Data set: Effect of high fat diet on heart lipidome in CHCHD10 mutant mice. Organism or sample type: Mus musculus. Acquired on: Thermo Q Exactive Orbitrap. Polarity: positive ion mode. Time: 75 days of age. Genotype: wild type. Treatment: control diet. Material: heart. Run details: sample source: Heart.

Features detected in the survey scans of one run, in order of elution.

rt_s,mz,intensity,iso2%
1516,885.7855,2.4e6,22
1516,1036.9239,2.0e6,-
1516,964.9208,1.7e6,13
1516,391.2841,1.0e6,-
1516,660.9526,4.5e5,-
1516,510.5605,3.3e5,-
1516,995.7695,2.9e5,-
1517,1010.9083,3.0e6,-
1517,915.8561,1.5e6,-
1517,996.7796,1.3e6,-
1517,992.8968,8.6e5,-
1517,1063.9432,3.2e5,-
1518,966.8829,2.3e6,-
1518,1131.0240,2.3e6,-
1518,1157.0400,2.1e6,-
1518,1127.0601,1.6e6,38
1518,1105.0091,1.3e6,41
1518,998.9075,8.9e5,-
1518,827.7091,7.3e5,-
1518,735.0622,4.6e5,-
1518,526.4315,4.1e5,-
1518,664.9459,3.3e5,-
1518,1161.9972,3.2e5,-
1518,966.7331,3.1e5,-
1518,936.8051,3.0e5,-
1519,972.8933,5.5e6,-
1519,940.8677,2.1e6,-
1519,1183.0556,6.4e5,-
1519,1135.9786,5.3e5,-
1519,738.0586,5.1e5,-
1519,971.8369,4.1e5,-
1519,872.7192,3.4e5,-
1519,877.7286,3.2e5,-
1519,845.7405,2.9e5,-
1519,1062.9398,2.8e5,-
1521,951.8289,1.3e6,-
1521,977.8479,5.1e5,-
1521,1078.9924,3.2e5,-
1522,386.3775,3.3e5,-
1523,675.6771,1.7e6,14
1523,853.7248,1.5e6,-
1523,880.7474,9.4e5,-
1523,680.6324,9.4e5,-
1523,895.8508,8.0e5,-
1523,1026.9938,6.4e5,-
1523,895.7131,2.8e5,-
1524,942.8833,1.7e6,-
1524,832.8106,1.5e6,-
1524,858.8264,1.1e6,-
1524,806.7952,9.6e5,-
1524,835.6039,8.3e5,-
1524,668.6336,8.0e5,-
1524,663.9487,4.9e5,-
1524,673.5880,4.3e5,-
1524,837.7695,3.6e5,-
1524,813.6533,3.6e5,-
1524,834.7539,3.3e5,-
1524,1029.9605,3.2e5,-
1524,869.6986,2.9e5,-
1526,663.4537,1.4e6,-
1526,532.4112,6.7e5,-
1526,1071.0008,6.1e5,32
1526,617.5860,3.9e5,-
1526,736.0619,3.8e5,-
1526,1056.9857,3.8e5,-
1526,828.7130,3.8e5,-
1526,780.7793,3.2e5,-
1527,890.8523,4.8e6,17
1527,916.8681,3.4e6,15
1527,1012.9242,2.8e6,-
1527,991.8647,1.8e6,17
1527,591.5705,1.5e6,-
1527,895.8075,8.1e5,-
1527,921.8232,4.6e5,-
1527,619.6019,4.2e5,-
1527,1024.9226,3.0e5,-
1528,864.8366,6.1e6,20
1528,869.7923,1.1e6,22
1528,1018.9149,4.0e5,-
1528,1007.8383,3.3e5,-
1528,847.8117,3.1e5,-
1528,1050.8278,3.0e5,-
1528,593.5851,2.9e5,-
1529,965.8490,3.7e6,23
1529,1044.9869,1.3e6,26
1529,565.5543,1.2e6,-
1529,1030.9716,8.0e5,39
1529,750.5589,5.9e5,-
1529,981.8225,5.7e5,38
1529,661.6123,3.8e5,-
1529,843.7767,3.7e5,-
1529,820.8087,3.2e5,-
1530,939.8331,4.0e6,23
1530,838.8216,1.3e6,24
1530,993.9035,8.2e5,-
1530,846.8248,5.1e5,-
1530,1024.8125,3.8e5,-
1532,1018.9704,1.5e6,26
1532,1004.9550,1.1e6,24
1532,968.8992,8.8e5,-
1532,992.9021,7.0e5,-
1532,955.8070,6.6e5,23
1532,632.5283,5.6e5,-
1532,618.5129,4.2e5,-
1532,872.8374,3.6e5,-
1533,909.8654,4.7e6,8
1533,1185.0696,6.4e5,-
1533,914.8185,5.6e5,-
1533,992.9536,3.2e5,-
1534,1159.0555,1.6e6,35
1534,737.0576,7.1e5,-
1534,912.8535,4.0e5,-
1534,966.8870,3.9e5,-
1535,1000.9245,1.3e6,-
1535,1133.0392,1.2e6,29
1536,662.9480,9.6e5,-
1536,1038.9384,7.6e5,-
1536,995.9184,4.7e5,-
1536,515.4252,3.9e5,-
1538,974.9092,4.0e6,-
1538,979.8652,4.3e5,-
1540,948.8934,3.5e6,24
1541,970.9158,7.8e5,-
1542,944.9007,1.9e6,14
1542,860.8422,1.6e6,16
1542,645.6175,4.3e5,-
1542,1019.8957,3.9e5,-
1542,886.8582,3.6e5,-
1542,949.8546,3.3e5,-
1544,918.8843,3.2e6,17
1544,1014.9409,3.1e6,32
1544,1040.9558,5.1e5,-
1544,839.7825,4.1e5,-
1544,529.4402,3.2e5,-
1545,834.8268,1.9e6,18
1545,619.6021,8.9e5,-
1545,923.8391,7.2e5,15
1546,892.8686,2.9e6,21
1546,897.8229,6.4e5,19
1546,808.8110,5.3e5,-
1546,874.8563,4.2e5,-
1547,993.8809,1.2e6,24
1547,848.8380,5.7e5,19
1547,1073.0193,3.5e5,32
1549,866.8534,6.5e5,23
1549,593.5863,5.3e5,-
1550,967.8653,9.8e5,24
1550,1047.0033,3.1e5,31
1551,938.8988,4.6e5,-
1552,1028.9562,3.8e5,-
1556,1002.9415,1.0e6,31
1556,951.9140,3.9e5,-
1560,976.9257,9.9e5,26
1560,888.8744,3.5e5,24
1561,972.9334,5.2e5,21
1562,1042.9732,6.9e5,33
1563,946.9170,1.2e6,19
1563,862.8587,6.8e5,19
1566,1016.9578,1.8e6,28
1567,920.9012,1.0e6,19
1568,990.9423,1.7e6,28
1575,1030.9731,2.8e5,35
1583,1071.0058,4.3e5,33
1583,890.8903,3.5e5,21
1585,1044.9899,5.0e5,30
1585,1097.0217,3.0e5,31
1590,1018.9737,3.0e5,29
1606,1125.0530,4.6e5,39
1606,1099.0373,4.2e5,30
1608,1073.0215,3.1e5,30
1610,806.5692,4.7e5,-
1630,1127.0690,4.0e5,35
1631,1153.0849,3.0e5,40
1642,365.1059,3.6e5,-
1643,881.7575,1.0e6,-
1643,855.7417,7.2e5,20
1643,907.7729,5.9e5,-
1643,553.3903,5.0e5,-
1645,853.7264,5.7e5,-
1645,909.7870,3.5e5,-
1645,880.7472,3.2e5,-
1645,447.9041,2.9e5,-
1646,430.9140,8.1e5,-
1646,362.9264,5.9e5,-
1646,498.9017,5.7e5,-
1646,702.8643,5.7e5,-
1646,393.2977,5.7e5,-
1646,566.8894,5.4e5,-
1646,634.8768,4.3e5,-
1646,770.8517,3.8e5,-
1646,395.4111,3.3e5,-
1646,838.8394,3.2e5,-
1646,497.4801,3.2e5,-
1648,608.8771,3.5e5,-
1650,932.1093,8.6e5,-
1650,777.0927,4.1e5,-
1650,409.2713,3.4e5,-
1651,897.7301,2.0e6,-
1651,869.6983,1.4e6,-
1651,871.7142,1.4e6,22
